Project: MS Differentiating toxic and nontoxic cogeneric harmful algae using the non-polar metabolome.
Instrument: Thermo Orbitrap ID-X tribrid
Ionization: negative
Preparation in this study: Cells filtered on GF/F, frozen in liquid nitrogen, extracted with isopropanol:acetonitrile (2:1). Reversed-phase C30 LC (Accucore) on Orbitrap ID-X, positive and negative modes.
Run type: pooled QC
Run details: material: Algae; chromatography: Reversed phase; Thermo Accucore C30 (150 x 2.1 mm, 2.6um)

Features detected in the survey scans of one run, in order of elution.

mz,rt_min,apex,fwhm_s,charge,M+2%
827.678,6.83,2.6e5,3,-,-
747.724,6.83,2.5e5,3,1,-
1006.759,6.83,1.6e5,2,-,-
1005.756,6.83,1.4e5,5,-,-
1157.753,6.83,1.2e5,3,-,-
684.547,6.84,4.2e5,2,-,-
717.713,6.84,4.2e5,2,1,-
231.932,6.84,2.7e5,8,-,-
293.176,6.84,2.7e5,17,1,-
1093.719,6.84,1.5e5,3,1,-
1001.710,6.84,1.5e5,7,1,-
805.766,6.84,1.5e5,3,-,-
775.755,6.84,1.4e5,4,-,-
787.755,6.84,1.1e5,3,-,-
1768.421,6.84,1.1e5,3,1,-
1045.532,6.85,7.3e5,3,1,38
1025.254,6.85,1.4e5,9,1,98
1183.768,6.86,2.7e5,3,1,31
607.578,6.86,2.7e5,5,1,-
173.435,6.86,1.7e5,7,-,-
387.097,6.86,1.4e5,4,-,-
1099.274,6.86,1.3e5,7,-,-
165.041,6.87,7.5e5,12,-,-
1177.794,6.87,4.3e5,4,1,39
1171.733,6.87,3.4e5,3,1,25
1335.879,6.87,2.9e5,3,1,36
314.078,6.87,2.6e5,8,-,-
1322.331,6.87,2.1e5,4,1,65
315.075,6.87,1.6e5,9,-,-
1321.330,6.87,1.5e5,3,-,-
1196.842,6.87,1.2e5,3,1,-
1128.781,6.88,5.5e5,3,-,-
297.047,6.88,2.3e5,15,-,-
926.723,6.88,2.2e5,4,1,-
1663.393,6.88,1.5e5,3,1,-
1101.271,6.88,1.4e5,4,-,-
1054.763,6.88,1.2e5,4,-,-
1687.393,6.88,1.2e5,6,1,64
1027.725,6.89,6.0e5,7,1,43
1222.858,6.89,3.4e5,4,1,40
879.709,6.89,1.9e5,4,1,-
1077.762,6.90,4.8e5,4,1,17
952.739,6.90,1.2e5,4,-,-
853.693,6.91,4.3e5,4,1,20
1106.789,6.91,1.6e5,3,1,-
905.725,6.91,1.4e5,4,1,-
1210.858,6.92,5.6e5,4,1,30
1053.741,6.92,2.4e5,6,1,-
1031.745,6.93,1.9e5,3,1,-
1073.836,6.93,1.7e5,4,1,-
1685.399,6.93,1.5e5,5,1,-
1100.274,6.93,1.3e5,8,-,-
1760.412,6.94,3.0e5,3,1,105
158.975,6.94,2.6e5,8,-,-
1759.414,6.94,1.5e5,6,-,-
1222.910,6.94,1.5e5,4,1,-
894.370,6.94,1.4e5,3,-,-
1738.413,6.95,1.4e5,3,1,102
953.710,6.96,3.3e5,6,1,-
927.694,6.96,1.3e5,6,1,-
1751.429,6.97,7.3e5,3,1,-
248.961,6.97,1.9e5,4,-,-
952.708,6.97,1.1e5,2,-,-
1262.941,6.99,2.2e5,3,1,30
1003.746,6.99,1.2e5,3,1,-
1834.434,7.00,1.4e5,4,1,-
1537.901,7.01,4.6e5,3,1,57
1040.791,7.01,4.1e5,3,1,18
1812.430,7.01,1.4e5,4,1,85
944.736,7.01,1.4e5,4,1,-
1121.750,7.03,3.2e5,4,1,38
768.446,7.03,1.7e5,3,2,-
1094.838,7.03,1.2e5,3,-,-
993.762,7.03,1.1e5,3,1,-
665.620,7.04,1.3e5,3,1,-
1825.447,7.05,4.5e5,3,-,-
1185.784,7.05,4.1e5,3,1,33
945.683,7.05,3.0e5,3,1,-
231.932,7.05,1.6e5,6,-,-
1379.897,7.05,1.4e5,3,1,-
654.604,7.06,4.6e5,3,1,-
1147.766,7.06,2.8e5,4,1,27
1105.794,7.07,5.1e5,4,1,31
1028.791,7.07,2.3e5,3,1,26
1273.813,7.07,1.6e5,3,1,-
1231.841,7.08,2.1e5,4,1,35
1111.768,7.08,1.6e5,4,1,30
1148.811,7.09,1.3e5,5,-,-
1596.120,7.10,1.9e5,3,1,45
958.751,7.10,1.4e5,4,1,-
1137.783,7.10,1.1e5,4,1,-
1034.789,7.11,4.9e5,3,1,25
1900.466,7.12,7.4e5,3,1,-
713.575,7.12,4.2e5,2,1,-
1899.466,7.12,3.9e5,3,-,-
609.594,7.13,2.7e5,3,1,-
933.756,7.13,1.8e5,3,1,-
1355.897,7.14,1.2e5,3,1,-
1060.805,7.14,1.2e5,3,1,-
887.783,7.14,1.1e5,4,1,-
173.435,7.14,1.1e5,10,-,-
1068.823,7.15,5.0e5,4,1,25
1037.780,7.17,2.1e5,4,1,26
1060.768,7.17,1.9e5,4,1,32
1973.484,7.18,2.2e5,3,-,-
1565.932,7.18,1.5e5,3,1,65
981.741,7.19,5.1e5,6,1,25
1974.485,7.19,4.7e5,3,1,-
955.725,7.19,1.9e5,7,1,-
1007.757,7.20,1.3e5,7,1,28
1108.854,7.22,1.4e5,3,1,31
1465.901,7.24,3.9e5,4,1,54
248.961,7.26,3.7e5,19,-,-
1624.151,7.28,3.7e5,4,1,60
1357.912,7.28,2.6e5,4,1,46
1082.838,7.29,2.2e5,8,1,27
1433.943,7.30,1.2e5,3,1,39
1113.784,7.30,1.7e5,3,1,-
1139.799,7.32,1.4e5,3,1,-
1062.820,7.35,2.3e5,4,1,26
1096.854,7.37,1.2e5,4,1,-
844.595,7.42,2.0e5,5,-,-
1485.975,7.43,4.6e5,4,1,57
231.932,7.45,1.8e5,5,-,-
1569.979,7.46,1.4e5,6,1,51
1588.086,7.48,1.5e5,4,1,58
1411.960,7.50,4.1e5,4,1,48
1453.932,7.50,3.6e5,4,1,45
880.741,7.53,2.2e5,4,1,19
1488.054,7.54,1.8e5,4,1,48
1514.070,7.56,1.9e5,4,1,41
1477.145,7.61,1.7e5,4,1,46
1435.992,7.65,3.4e5,4,1,48
1616.116,7.69,3.1e5,3,1,47
1481.963,7.69,1.2e5,2,1,34
1019.845,7.71,2.2e5,4,1,26
1439.991,7.71,2.1e5,3,1,70
995.735,7.75,2.3e5,4,1,23
1021.751,7.75,1.1e5,4,1,-
1516.085,7.79,4.2e5,4,1,52
1542.101,7.79,1.2e5,6,-,-
1543.105,7.82,1.4e5,5,1,-
158.975,7.84,1.4e5,6,-,-
1427.998,7.85,1.4e5,4,1,50
257.052,7.91,2.1e5,7,-,-
921.720,7.91,2.0e5,4,1,28
747.609,7.95,2.3e5,3,-,-
748.615,7.98,1.1e5,5,1,-
1644.168,8.04,1.7e5,4,1,56
1544.116,8.05,1.1e5,4,1,-
1456.029,8.11,1.5e5,5,1,63
384.935,8.21,1.7e5,5,-,-
452.923,8.21,1.2e5,4,-,-
158.975,8.21,1.1e5,16,-,-
257.052,8.27,2.8e5,6,-,-
949.751,8.27,2.5e5,5,1,29
405.071,8.27,1.4e5,7,-,-
479.091,8.28,1.9e5,7,-,-
303.057,8.28,1.1e5,6,-,-
384.935,8.38,2.8e5,6,-,-
452.923,8.38,2.6e5,5,-,-
358.994,8.39,1.5e5,148,-,-
158.975,8.39,1.5e5,7,-,-
520.911,8.40,1.4e5,4,-,-
257.052,8.47,2.5e5,7,-,-
479.091,8.47,1.6e5,7,-,-
943.761,8.50,6.0e5,4,1,23
397.889,8.53,1.1e5,71,-,-
520.911,8.59,1.3e5,6,-,-
593.082,8.59,1.2e5,20,-,-
174.956,8.66,1.2e5,101,-,-
158.975,8.76,1.5e5,18,-,-
384.935,8.79,4.2e5,9,-,-
316.948,8.80,4.7e5,21,-,-
452.923,8.80,4.4e5,7,1,-
520.911,8.80,2.1e5,7,-,-
588.897,8.80,1.5e5,4,-,-
180.973,8.85,3.8e5,13,-,-
355.019,8.86,1.7e5,110,-,-
323.013,8.86,1.6e5,109,-,-
419.032,8.86,1.3e5,101,-,-
405.071,8.87,1.4e5,8,-,-
903.767,8.87,1.2e5,5,1,-
345.104,8.88,4.0e5,8,1,-
257.052,8.88,2.4e5,7,-,-
479.091,8.89,1.6e5,8,-,-
226.995,8.90,1.1e5,84,-,-
437.023,8.97,1.6e5,155,-,-
452.923,9.02,4.6e5,20,-,-
578.868,9.02,1.2e5,6,-,-
588.897,9.04,2.7e5,8,-,-
510.882,9.05,1.7e5,7,-,-
374.906,9.05,1.3e5,19,-,-
308.998,9.13,1.5e5,161,-,-
341.145,9.13,1.4e5,38,-,-
501.036,9.13,1.2e5,38,-,-
537.018,9.13,1.2e5,134,-,-
384.935,9.16,4.2e5,21,-,-
442.894,9.17,1.8e5,9,-,-
520.911,9.19,3.1e5,18,-,-
